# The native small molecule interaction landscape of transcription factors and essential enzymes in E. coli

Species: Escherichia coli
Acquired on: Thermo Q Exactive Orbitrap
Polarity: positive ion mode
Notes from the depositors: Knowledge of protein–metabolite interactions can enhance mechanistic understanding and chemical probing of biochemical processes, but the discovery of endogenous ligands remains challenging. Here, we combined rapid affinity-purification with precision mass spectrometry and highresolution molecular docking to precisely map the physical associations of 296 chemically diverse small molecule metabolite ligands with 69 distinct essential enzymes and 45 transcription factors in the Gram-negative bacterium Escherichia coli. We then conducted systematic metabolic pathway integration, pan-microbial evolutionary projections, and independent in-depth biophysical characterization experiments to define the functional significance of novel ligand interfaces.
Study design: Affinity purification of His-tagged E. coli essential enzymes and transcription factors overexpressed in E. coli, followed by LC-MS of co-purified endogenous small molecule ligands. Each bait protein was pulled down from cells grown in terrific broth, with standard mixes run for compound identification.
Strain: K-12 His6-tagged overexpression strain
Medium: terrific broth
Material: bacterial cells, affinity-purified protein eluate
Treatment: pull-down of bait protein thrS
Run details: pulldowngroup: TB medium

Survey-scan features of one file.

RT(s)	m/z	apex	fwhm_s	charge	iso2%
65	753.906	2.3e5	14	-	-
65	510.887	2.2e5	10	-	-
65	379.901	2.1e5	8	-	-
65	416.897	2.0e5	7	-	-
65	1085.888	1.9e5	15	-	-
65	551.837	1.7e5	9	-	-
65	356.855	1.6e5	20	-	-
65	1191.850	1.5e5	13	-	-
65	594.870	1.2e5	7	-	-
65	462.819	1.2e5	7	-	-
65	712.785	9.0e4	15	-	-
66	128.953	2.2e8	20	1	1
66	234.917	9.0e7	15	1	1
66	274.909	8.5e7	14	1	1
66	340.881	4.6e7	14	1	2
66	168.946	3.5e7	20	-	-
66	380.873	2.9e7	13	1	2
66	446.845	2.0e7	12	1	2
66	318.899	1.6e7	15	1	2
66	486.838	1.3e7	12	1	3
66	402.881	1.2e7	14	1	3
66	424.863	1.1e7	14	1	3
66	552.809	9.9e6	12	1	-
66	208.938	7.7e6	16	1	-
66	314.902	6.4e6	14	1	-
66	570.846	6.0e6	12	1	4
66	302.904	5.6e6	9	-	-
66	508.846	5.3e6	14	1	5
66	464.882	5.3e6	13	1	4
66	530.827	5.0e6	12	1	-
66	592.828	4.8e6	10	1	5
66	252.927	4.8e6	14	1	-
66	636.791	4.7e6	9	1	4
66	658.772	4.7e6	9	1	3
66	592.801	4.6e6	12	1	4
66	614.809	4.4e6	10	1	-
66	654.828	4.1e6	12	1	8
66	408.868	3.8e6	8	-	-
66	676.810	3.6e6	12	1	5
66	420.866	3.4e6	13	1	-
66	698.792	3.2e6	10	1	6
66	342.897	3.1e6	8	-	-
66	354.894	2.6e6	13	-	-
66	720.773	2.5e6	9	1	-
66	800.810	2.5e6	9	1	7
66	782.773	2.4e6	9	1	-
66	448.862	2.2e6	8	-	-
66	804.757	2.1e6	9	1	6
66	764.736	2.1e6	10	1	-
66	236.933	2.1e6	13	-	-
66	906.774	2.0e6	9	1	9
66	954.683	2.0e6	9	1	-
66	822.792	1.9e6	10	1	-
66	738.810	1.9e6	12	-	-
66	514.832	1.8e6	9	-	-
66	1136.738	1.7e6	9	1	11
66	698.765	1.6e6	9	1	-
66	742.755	1.5e6	8	1	-
66	339.908	1.5e6	7	-	-
66	826.737	1.5e6	9	-	-
66	1074.738	1.3e6	9	1	12
66	554.825	1.3e6	7	-	-
66	316.920	1.3e6	6	-	-
66	760.792	1.3e6	9	-	-
66	932.701	1.2e6	8	1	-
66	990.756	1.2e6	12	1	9
66	1158.721	1.1e6	9	-	-
66	928.756	1.0e6	13	1	-
66	386.886	9.7e5	6	-	-
66	620.796	9.7e5	7	-	-
66	1242.703	9.1e5	10	1	-
66	866.724	8.6e5	7	-	-
66	976.664	8.4e5	9	-	-
66	405.880	8.4e5	8	-	-
66	1096.721	7.7e5	9	-	-
66	445.872	7.6e5	7	-	-
66	422.884	7.5e5	7	-	-
66	910.722	7.3e5	9	-	-
66	844.773	7.3e5	8	-	-
66	870.699	7.2e5	9	-	-
66	1012.738	7.2e5	8	-	-
66	1056.702	7.0e5	8	-	-
66	1264.685	7.0e5	9	-	-
66	950.738	6.8e5	12	-	-
66	193.952	6.8e5	7	-	-
66	1100.665	6.7e5	7	-	-
66	492.850	6.6e5	7	-	-
66	356.912	6.1e5	11	-	-
66	250.948	6.1e5	8	-	-
66	1016.656	6.0e5	9	-	-
66	526.830	6.0e5	13	-	-
66	233.944	5.7e5	7	-	-
66	1034.720	5.7e5	9	1	-
66	299.916	5.7e5	9	-	-
66	470.869	5.7e5	7	-	-
66	576.832	5.6e5	8	-	-
66	1082.627	5.6e5	7	-	-
66	862.810	5.3e5	9	-	-
66	511.844	5.1e5	7	-	-
66	462.876	5.1e5	7	-	-
66	1286.666	5.0e5	6	-	-
66	1140.683	5.0e5	9	-	-
66	616.851	4.9e5	10	-	-
66	1202.684	4.6e5	9	-	-
66	1144.628	4.3e5	7	-	-
66	1122.620	4.3e5	7	-	-
66	448.886	4.1e5	8	-	-
66	848.719	4.0e5	10	-	-
66	1246.647	3.9e5	7	-	-
66	528.848	3.8e5	8	-	-
66	682.797	3.8e5	6	-	-
66	532.869	3.8e5	12	-	-
66	638.833	3.7e5	10	-	-
66	1188.592	3.7e5	9	-	-
66	1370.649	3.6e5	7	-	-
66	382.889	3.5e5	6	-	-
66	598.814	3.4e5	10	-	-
66	1308.647	3.3e5	7	-	-
66	1432.646	3.3e5	9	-	-
66	568.841	3.3e5	6	-	-
66	972.718	3.2e5	8	-	-
66	704.778	3.2e5	7	-	-
66	554.850	3.2e5	12	-	-
66	170.950	3.1e5	22	-	-
66	460.012	3.1e5	11	-	-
66	1206.628	3.0e5	6	-	-
66	784.815	2.7e5	7	-	-
66	1250.592	2.7e5	7	-	-
66	889.744	2.7e5	8	-	-
66	1038.664	2.6e5	7	-	-
66	888.710	2.6e5	14	-	-
66	1494.645	2.6e5	9	-	-
66	722.815	2.5e5	6	-	-
66	994.701	2.4e5	12	-	-
66	564.963	2.2e5	21	-	-
66	1312.592	2.2e5	6	-	-
66	868.796	2.1e5	7	-	-
66	726.760	2.0e5	7	-	-
66	400.902	2.0e5	8	-	-
66	1330.626	2.0e5	10	-	-
66	1107.870	1.9e5	14	-	-
66	1400.518	1.9e5	6	-	-
66	1392.628	1.8e5	12	-	-
66	631.947	1.8e5	10	-	-
66	1023.888	1.8e5	14	-	-
66	1166.611	1.8e5	7	-	-
66	1472.665	1.8e5	7	-	-
66	280.922	1.7e5	9	-	-
66	678.850	1.7e5	5	-	-
66	310.933	1.6e5	6	-	-
66	709.916	1.5e5	11	-	-
66	1359.817	1.4e5	9	-	-
66	364.904	1.3e5	9	-	-
66	881.853	1.3e5	6	-	-
66	740.814	1.2e5	8	-	-
66	859.870	1.1e5	8	-	-
66	1275.835	1.1e5	5	-	-
67	296.917	7.3e6	16	1	2
67	486.864	7.0e6	14	1	4
67	548.864	4.6e6	12	1	5
67	380.899	4.5e6	14	-	-
67	526.882	4.5e6	14	1	5
67	632.846	4.5e6	10	1	-
67	716.828	3.4e6	12	1	7
67	358.892	2.4e6	12	-	-
67	884.792	2.1e6	10	1	9
67	694.846	1.8e6	13	1	-
67	1052.757	1.8e6	9	1	10
67	968.774	1.7e6	10	1	-
67	610.864	1.6e6	13	1	-
67	212.935	1.6e6	18	-	-
67	778.828	1.2e6	10	1	-
67	358.917	1.2e6	14	-	-
67	1220.721	1.1e6	9	1	-
67	1326.685	7.6e5	7	-	-
67	442.900	7.6e5	12	-	-
67	398.884	7.4e5	12	-	-
67	1304.703	7.2e5	10	1	-
67	1030.775	6.8e5	10	-	-
67	1180.703	6.8e5	8	-	-
67	946.792	5.1e5	8	-	-
67	1410.668	4.8e5	7	-	-
67	1348.665	4.5e5	8	-	-
67	855.924	3.8e5	9	-	-
67	1228.587	3.5e5	9	-	-
67	1454.630	3.1e5	7	-	-
67	1388.685	3.1e5	9	-	-
67	1184.646	2.4e5	9	-	-
67	498.992	2.4e5	19	-	-
67	700.833	2.0e5	8	-	-
67	290.883	1.9e5	24	-	-
67	382.904	1.8e5	6	-	-
67	939.906	1.6e5	19	-	-
67	238.245	1.3e5	19	-	-
67	1352.612	1.3e5	6	-	-
67	155.154	1.2e5	35	-	-
67	396.847	1.0e5	10	-	-
69	124.109	4.6e6	33	1	-
69	150.127	1.4e6	15	1	-
69	1114.756	4.7e5	10	-	-
69	1224.665	4.2e5	9	-	-
69	833.942	3.2e5	20	-	-
69	190.953	2.4e5	20	-	-
69	1169.870	2.1e5	18	-	-
69	727.979	1.9e5	14	-	-
69	775.888	1.9e5	9	-	-
69	806.797	1.8e5	8	-	-
69	142.966	1.7e5	16	-	-
69	229.140	1.5e5	9	-	-
69	184.919	1.4e5	14	-	-
69	710.947	9.0e4	7	-	-
70	186.109	3.6e6	26	1	-
70	116.143	1.2e6	31	1	-
70	169.949	4.4e5	19	-	-
70	248.930	3.1e5	14	-	-
70	1060.646	3.0e5	7	-	-
70	464.856	2.6e5	13	-	-
70	1334.551	1.8e5	8	-	-
70	330.845	1.5e5	25	-	-
70	120.123	1.2e5	14	-	-
70	844.726	1.1e5	6	-	-
71	634.850	2.1e5	10	-	-
72	1001.907	2.4e5	14	-	-
72	899.889	1.5e5	13	-	-
73	222.086	1.4e5	48	-	-
73	774.786	8.7e4	8	-	-
74	183.185	3.9e5	27	-	-
74	178.158	1.6e5	20	-	-
74	144.138	1.2e5	29	-	-
76	128.993	2.0e5	18	-	-
77	220.246	1.1e5	21	-	-
77	248.911	9.4e4	13	-	-
78	199.216	2.3e5	45	-	-
78	239.088	1.4e5	9	-	-
78	186.221	1.1e5	15	-	-
78	344.019	9.9e4	24	-	-
78	224.086	9.1e4	23	-	-
78	575.111	8.4e4	20	-	-
79	290.852	2.1e5	24	-	-
79	122.096	1.2e5	17	-	-
79	859.870	8.6e4	6	-	-
81	224.881	2.2e5	21	-	-
81	396.817	1.1e5	20	-	-
85	203.242	8.3e4	17	-	-
85	304.026	8.2e4	29	-	-
86	184.888	3.0e5	45	-	-
87	118.156	3.4e5	9	-	-
87	118.087	2.9e5	17	-	-
87	235.332	1.7e5	11	-	-
87	235.139	1.5e5	19	-	-
87	1391.282	1.3e5	32	-	-
87	265.130	9.6e4	27	-	-
87	1391.373	8.0e4	35	-	-
89	403.176	1.7e5	25	-	-
89	469.147	1.5e5	16	-	-
89	531.147	8.3e4	14	-	-
90	260.063	1.1e5	28	-	-
94	297.212	3.6e5	15	-	-
95	257.219	8.2e5	20	1	-
95	118.157	2.8e5	29	-	-
95	282.044	1.3e5	25	-	-
95	363.183	1.0e5	27	-	-
95	162.906	9.6e4	36	-	-
97	118.089	2.8e5	11	-	-
105	235.331	9.6e4	14	-	-
107	235.335	9.3e4	33	-	-
111	164.127	2.1e5	64	-	-
113	160.133	9.3e4	14	-	-
114	265.363	1.4e5	47	-	-
116	265.366	1.0e5	15	-	-
119	118.089	2.0e5	17	-	-
121	250.891	2.3e5	35	-	-
124	184.919	1.5e5	28	-	-
125	144.927	7.7e5	42	-	-
127	290.883	1.8e5	40	-	-
127	118.088	1.6e5	19	-	-
127	265.135	1.3e5	43	-	-
128	356.855	9.4e4	41	-	-
129	396.847	8.2e4	27	-	-
132	196.070	8.0e4	17	-	-
133	265.366	1.2e5	27	-	-
133	146.925	8.6e4	36	-	-
137	156.078	1.1e5	97	-	-
137	298.017	8.1e4	72	-	-
138	155.920	9.1e4	46	-	-
139	154.922	8.1e4	31	-	-
141	709.150	1.4e5	213	-	-
141	126.127	1.2e5	97	-	-
145	203.242	1.2e5	10	-	-
147	216.050	8.8e4	67	-	-
148	177.055	2.2e5	64	-	-
150	217.048	9.4e4	54	-	-
150	120.138	8.7e4	49	-	-
151	302.100	3.3e5	72	-	-
152	116.962	1.1e5	67	-	-
154	157.988	1.2e5	127	-	-
155	321.167	3.0e5	58	-	-
155	323.163	1.4e5	59	-	-
155	115.964	8.9e4	46	-	-
156	493.407	8.6e4	30	-	-
157	362.194	1.4e5	64	-	-
159	218.082	2.5e5	82	-	-
160	118.088	1.6e5	31	-	-
162	492.403	1.8e5	139	-	-
162	199.073	9.4e4	82	-	-
164	203.242	1.1e5	17	-	-
168	265.361	1.5e5	60	-	-
171	164.127	2.4e5	238	-	-
173	118.158	1.3e5	9	-	-
174	265.131	1.6e5	58	-	-
175	235.331	9.2e4	28	-	-
177	293.172	1.1e5	53	-	-
178	304.096	1.5e5	62	-	-
187	265.365	1.3e5	35	-	-
189	118.089	1.2e5	13	-	-
189	141.102	1.2e5	22	-	-
189	235.335	1.0e5	70	-	-
191	118.088	2.0e5	33	-	-
193	136.112	5.2e5	147	1	-
193	156.990	1.4e5	55	-	-
197	235.140	8.4e4	83	-	-
198	203.248	3.3e5	141	-	-
200	183.185	9.4e4	41	-	-
207	203.243	8.9e4	10	-	-
209	118.156	2.1e5	55	-	-
210	118.087	1.6e5	8	-	-
211	372.285	7.8e4	15	-	-
212	235.141	1.0e5	27	-	-
214	150.127	3.3e5	52	-	-
214	118.088	2.2e5	22	-	-
220	199.216	3.3e5	44	-	-
220	170.177	1.4e5	37	-	-
229	265.365	1.3e5	20	-	-
234	118.156	2.3e5	5	-	-
234	235.332	1.2e5	28	-	-
238	118.089	1.9e5	6	-	-
242	118.088	2.1e5	10	-	-
251	118.157	1.9e5	9	-	-
252	235.335	9.7e4	20	-	-
256	265.132	1.5e5	27	-	-
257	531.148	8.8e4	45	-	-
265	469.147	1.6e5	107	-	-
266	118.156	2.2e5	17	-	-
266	389.282	1.0e5	13	-	-
269	118.088	2.0e5	8	-	-
271	178.158	1.5e5	26	-	-
279	403.176	2.6e5	120	-	-
280	164.143	1.4e5	26	-	-
282	265.136	1.2e5	24	-	-
283	369.314	2.1e5	6	-	-
285	203.242	1.5e5	6	-	-
289	363.183	2.7e5	111	-	-
289	118.089	1.9e5	17	-	-
289	235.144	8.9e4	24	-	-
290	265.362	1.4e5	42	-	-
293	128.953	7.8e5	18	-	-
294	480.298	1.2e5	58	-	-
297	265.132	1.4e5	18	-	-
299	118.158	1.6e5	13	-	-
299	192.174	8.3e4	11	-	-
307	203.242	1.1e5	4	-	-
311	265.363	1.4e5	14	-	-
312	265.366	1.2e5	27	-	-
312	235.336	1.1e5	14	-	-
312	369.150	7.7e4	51	-	-
315	397.136	1.3e5	16	-	-
316	300.264	1.4e5	13	-	-
317	183.149	8.6e4	15	-	-
321	118.088	2.9e5	74	-	-
321	235.143	1.6e5	43	-	-
321	536.234	9.0e4	20	-	-
322	365.147	1.1e5	42	-	-
322	1067.416	8.4e4	324	-	-
325	118.156	2.8e5	15	-	-
327	116.143	5.4e6	11	1	1
329	279.264	1.8e5	13	-	-
330	118.089	2.4e5	13	-	-
331	383.329	1.5e5	8	-	-
331	265.131	1.5e5	11	-	-
334	469.147	1.2e5	41	-	-
336	265.365	1.2e5	19	-	-
338	124.109	3.4e5	37	-	-
339	180.096	4.8e5	51	-	-
339	146.153	1.4e5	13	-	-
339	363.147	9.7e4	34	-	-
341	128.953	7.7e5	39	-	-
344	118.157	2.7e5	15	-	-
344	403.176	2.6e5	38	1	-
346	297.212	6.8e5	154	-	-
346	178.158	3.0e5	27	-	-
346	186.109	2.5e5	45	-	-
346	246.068	2.5e5	42	-	-
346	234.917	9.4e4	39	-	-
348	363.183	2.9e5	45	-	-
348	141.107	2.6e5	46	-	-
348	274.909	9.2e4	22	-	-
349	286.060	2.3e5	36	-	-
349	181.131	7.9e4	38	-	-
350	118.156	2.8e5	22	-	-
354	298.215	1.1e5	45	-	-
